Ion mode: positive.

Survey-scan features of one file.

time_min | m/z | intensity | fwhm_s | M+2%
5.14 | 129.978 | 3.1e3 | 5 | -
5.14 | 254.249 | 1.2e4 | 2 | -
5.14 | 260.925 | 2.5e3 | 30 | -
5.15 | 156.041 | 8.1e3 | 85 | -
5.15 | 272.936 | 8.1e3 | 5 | -
5.16 | 348.991 | 5.7e3 | 4 | -
5.16 | 218.151 | 5.1e3 | 74 | -
5.16 | 327.008 | 3.0e3 | 3 | -
5.16 | 251.000 | 2.7e3 | 4 | -
5.16 | 204.893 | 2.0e3 | 9 | -
5.17 | 350.988 | 5.4e3 | 4 | -
5.17 | 329.007 | 2.9e3 | 4 | -
5.17 | 177.954 | 3.3e3 | 33 | -
5.18 | 125.087 | 2.2e3 | 11 | -
5.18 | 327.178 | 6.3e3 | 3 | -
5.18 | 364.194 | 3.9e3 | 2 | -
5.19 | 123.040 | 1.1e4 | 176 | -
5.19 | 419.240 | 5.5e3 | 2 | -
5.19 | 217.104 | 2.5e3 | 6 | -
5.19 | 256.299 | 6.8e3 | 2 | -
5.19 | 289.104 | 3.9e3 | 3 | -
5.20 | 288.291 | 5.0e3 | 3 | -
5.20 | 129.979 | 3.3e3 | 117 | -
5.20 | 245.917 | 2.3e3 | 17 | -
5.20 | 791.554 | 2.0e3 | 3 | -
5.21 | 176.554 | 4.0e3 | 110 | -
5.21 | 225.911 | 3.6e3 | 25 | -
5.21 | 289.922 | 2.0e3 | 4 | -
5.21 | 228.267 | 5.2e3 | 2 | -
5.21 | 229.142 | 2.9e3 | 2 | -
5.22 | 282.903 | 3.5e3 | 4 | -
5.22 | 273.958 | 2.8e3 | 3 | -
5.22 | 239.966 | 7.7e3 | 5 | -
5.22 | 232.927 | 7.1e3 | 24 | -
5.22 | 782.559 | 2.1e3 | 22 | -
5.23 | 344.280 | 4.8e3 | 2 | -
5.23 | 255.010 | 2.9e3 | 6 | -
5.24 | 273.955 | 2.9e3 | 8 | -
5.25 | 110.009 | 1.3e4 | 170 | -
5.25 | 231.910 | 5.9e3 | 14 | -
5.25 | 786.595 | 2.4e3 | 21 | -
5.25 | 255.013 | 2.4e3 | 2 | -
5.26 | 357.232 | 7.8e3 | 3 | -
5.26 | 272.936 | 7.8e3 | 3 | -
5.26 | 239.969 | 7.5e3 | 5 | -
5.26 | 173.931 | 2.3e3 | 14 | -
5.26 | 758.568 | 2.2e3 | 5 | -
5.27 | 256.954 | 3.5e3 | 54 | -
5.28 | 238.216 | 5.1e3 | 3 | -
5.28 | 260.238 | 2.6e3 | 3 | -
5.28 | 217.104 | 2.5e3 | 4 | -
5.28 | 204.888 | 2.0e3 | 14 | -
5.28 | 229.139 | 2.9e3 | 2 | -
5.28 | 112.007 | 2.3e3 | 69 | -
5.29 | 225.914 | 3.7e3 | 2 | -
5.29 | 839.463 | 2.2e3 | 4 | -
5.29 | 279.092 | 6.7e3 | 3 | -
5.29 | 126.990 | 4.5e3 | 64 | -
5.29 | 839.665 | 2.1e3 | 3 | -
5.30 | 241.979 | 2.0e3 | 2 | -
5.31 | 279.096 | 6.5e3 | 2 | -
5.31 | 229.142 | 3.1e3 | 2 | -
5.31 | 278.030 | 2.4e3 | 1 | -
5.32 | 174.128 | 9.1e3 | 3 | -
5.33 | 298.275 | 4.1e3 | 3 | -
5.33 | 111.010 | 2.2e3 | 114 | -
5.33 | 298.039 | 2.2e3 | 4 | -
5.33 | 320.257 | 2.2e3 | 2 | -
5.33 | 173.932 | 2.0e3 | 2 | -
5.33 | 209.191 | 3.1e3 | 5 | -
5.34 | 324.238 | 7.7e3 | 2 | -
5.34 | 242.285 | 2.7e3 | 4 | -
5.34 | 56.967 | 2.5e3 | 119 | -
5.35 | 324.234 | 7.2e3 | 3 | -
5.35 | 237.002 | 4.3e3 | 3 | -
5.35 | 375.198 | 3.5e3 | 3 | -
5.35 | 173.929 | 2.2e3 | 2 | -
5.35 | 168.025 | 4.3e3 | 63 | -
5.36 | 216.086 | 2.0e3 | 5 | -
5.36 | 229.945 | 2.0e3 | 3 | -
5.37 | 147.036 | 3.5e3 | 103 | -
5.37 | 165.990 | 2.4e3 | 16 | -
5.38 | 279.092 | 6.6e3 | 5 | -
5.38 | 236.999 | 4.2e3 | 3 | -
5.39 | 282.903 | 3.4e3 | 5 | -
5.40 | 218.154 | 4.1e3 | 3 | -
5.40 | 239.969 | 7.7e3 | 5 | -
5.40 | 399.770 | 3.4e3 | 55 | -
5.41 | 453.169 | 6.5e3 | 3 | -
5.41 | 112.979 | 1.2e4 | 156 | -
5.41 | 415.212 | 6.6e3 | 3 | -
5.41 | 461.271 | 4.0e3 | 2 | -
5.41 | 514.317 | 3.5e3 | 3 | -
5.42 | 790.560 | 2.6e3 | 2 | -
5.42 | 156.985 | 2.1e3 | 59 | -
5.42 | 237.002 | 4.2e3 | 4 | -
5.42 | 261.110 | 2.7e3 | 5 | -
5.42 | 217.107 | 2.5e3 | 3 | -
5.43 | 112.006 | 2.3e3 | 55 | -
5.44 | 268.264 | 5.9e3 | 3 | -
5.44 | 134.117 | 4.5e3 | 78 | -
5.44 | 278.030 | 2.6e3 | 10 | -
5.44 | 362.174 | 2.3e3 | 3 | -
5.44 | 217.104 | 2.6e3 | 1 | -
5.45 | 461.254 | 1.4e4 | 3 | -
5.45 | 325.138 | 6.6e3 | 2 | -
5.45 | 159.078 | 6.4e3 | 3 | -
5.45 | 307.130 | 5.9e3 | 3 | -
5.45 | 230.122 | 4.5e3 | 2 | -
5.45 | 521.219 | 3.7e3 | 2 | -
5.45 | 236.999 | 4.4e3 | 6 | -
5.46 | 241.979 | 2.1e3 | 3 | -
5.46 | 273.958 | 2.5e3 | 3 | -
5.47 | 288.200 | 8.2e3 | 3 | -
5.47 | 239.966 | 7.4e3 | 3 | -
5.47 | 627.531 | 4.1e3 | 64 | -
5.47 | 169.977 | 2.5e3 | 97 | -
5.47 | 229.945 | 2.1e3 | 11 | -
5.49 | 134.117 | 4.4e3 | 126 | -
5.49 | 282.907 | 3.3e3 | 2 | -
5.49 | 395.326 | 3.1e3 | 3 | -
5.49 | 229.142 | 2.8e3 | 3 | -
5.49 | 293.209 | 5.6e3 | 3 | -
5.49 | 337.233 | 4.5e3 | 5 | -
5.50 | 278.027 | 2.2e3 | 5 | -
5.50 | 393.310 | 2.2e3 | 2 | -
5.50 | 457.230 | 1.1e4 | 2 | -
5.50 | 786.597 | 2.6e3 | 23 | -
5.51 | 188.920 | 9.0e3 | 1 | -
5.51 | 231.907 | 6.7e3 | 5 | -
5.51 | 100.113 | 4.2e3 | 2 | -
5.51 | 77.039 | 3.9e3 | 2 | -
5.51 | 259.990 | 3.6e3 | 2 | -
5.51 | 273.955 | 3.4e3 | 28 | -
5.51 | 294.221 | 2.1e3 | 4 | -
5.52 | 539.209 | 8.4e3 | 3 | -
5.52 | 167.549 | 3.6e3 | 119 | -
5.52 | 218.977 | 2.3e3 | 11 | -
5.52 | 249.922 | 2.2e3 | 3 | -
5.52 | 603.534 | 3.7e3 | 134 | -
5.53 | 229.139 | 3.6e3 | 5 | -
5.53 | 761.585 | 3.2e3 | 50 | -
5.53 | 279.092 | 8.2e3 | 23 | -
5.53 | 258.281 | 4.5e3 | 3 | -
5.53 | 219.896 | 2.6e3 | 3 | -
5.54 | 318.300 | 1.1e4 | 3 | -
5.54 | 242.285 | 2.6e3 | 3 | -
5.54 | 577.520 | 2.4e3 | 90 | -
5.54 | 165.988 | 2.7e3 | 7 | -
5.54 | 218.974 | 2.0e3 | 3 | -
5.55 | 272.200 | 4.8e3 | 3 | -
5.57 | 231.910 | 5.1e3 | 6 | -
5.57 | 459.379 | 4.9e3 | 3 | -
5.57 | 288.200 | 8.4e3 | 2 | -
5.57 | 236.999 | 3.6e3 | 26 | -
5.58 | 218.151 | 4.3e3 | 51 | -
5.58 | 165.992 | 2.8e3 | 3 | -
5.58 | 149.083 | 2.5e3 | 36 | -
5.59 | 168.023 | 3.3e3 | 6 | -
5.59 | 272.936 | 7.4e3 | 6 | -
5.59 | 455.384 | 6.9e3 | 3 | -
5.60 | 239.969 | 8.1e3 | 5 | -
5.60 | 82.014 | 4.7e3 | 71 | -
5.60 | 237.002 | 3.3e3 | 3 | -
5.60 | 282.903 | 3.9e3 | 7 | -
5.61 | 239.966 | 8.3e3 | 7 | -
5.61 | 257.979 | 2.8e3 | 10 | -
5.61 | 125.087 | 2.8e3 | 3 | -
5.61 | 255.013 | 2.3e3 | 3 | -
5.61 | 382.317 | 9.9e3 | 3 | -
5.61 | 175.133 | 6.0e3 | 3 | -
5.61 | 375.218 | 2.4e3 | 3 | -
5.62 | 353.078 | 9.1e3 | 3 | -
5.62 | 346.311 | 2.8e3 | 3 | -
5.62 | 103.076 | 2.2e3 | 3 | -
5.62 | 245.914 | 2.2e3 | 9 | -
5.62 | 468.308 | 9.1e3 | 3 | -
5.62 | 337.435 | 6.0e3 | 2 | -
5.62 | 399.076 | 4.4e3 | 3 | -
5.62 | 229.142 | 3.3e3 | 3 | -
5.62 | 338.300 | 2.7e3 | 2 | -
5.62 | 173.929 | 2.2e3 | 95 | -
5.63 | 125.083 | 2.8e3 | 4 | -
5.63 | 278.027 | 2.4e3 | 25 | -
5.63 | 186.042 | 2.2e3 | 3 | -
5.64 | 263.201 | 6.7e3 | 3 | -
5.64 | 273.951 | 2.5e3 | 3 | -
5.65 | 282.277 | 2.9e3 | 5 | -
5.66 | 177.951 | 2.6e3 | 7 | -
5.66 | 518.327 | 2.3e3 | 3 | -
5.66 | 500.276 | 2.0e3 | 4 | -
5.67 | 272.933 | 7.3e3 | 7 | -
5.67 | 219.896 | 2.3e3 | 3 | -
5.68 | 350.254 | 5.7e3 | 4 | -
5.68 | 217.104 | 2.7e3 | 16 | -
5.68 | 494.324 | 2.5e3 | 3 | -
5.68 | 216.089 | 2.0e3 | 11 | -
5.68 | 272.936 | 7.2e3 | 6 | -
5.68 | 229.139 | 3.3e3 | 3 | -
5.68 | 168.026 | 2.9e3 | 6 | -
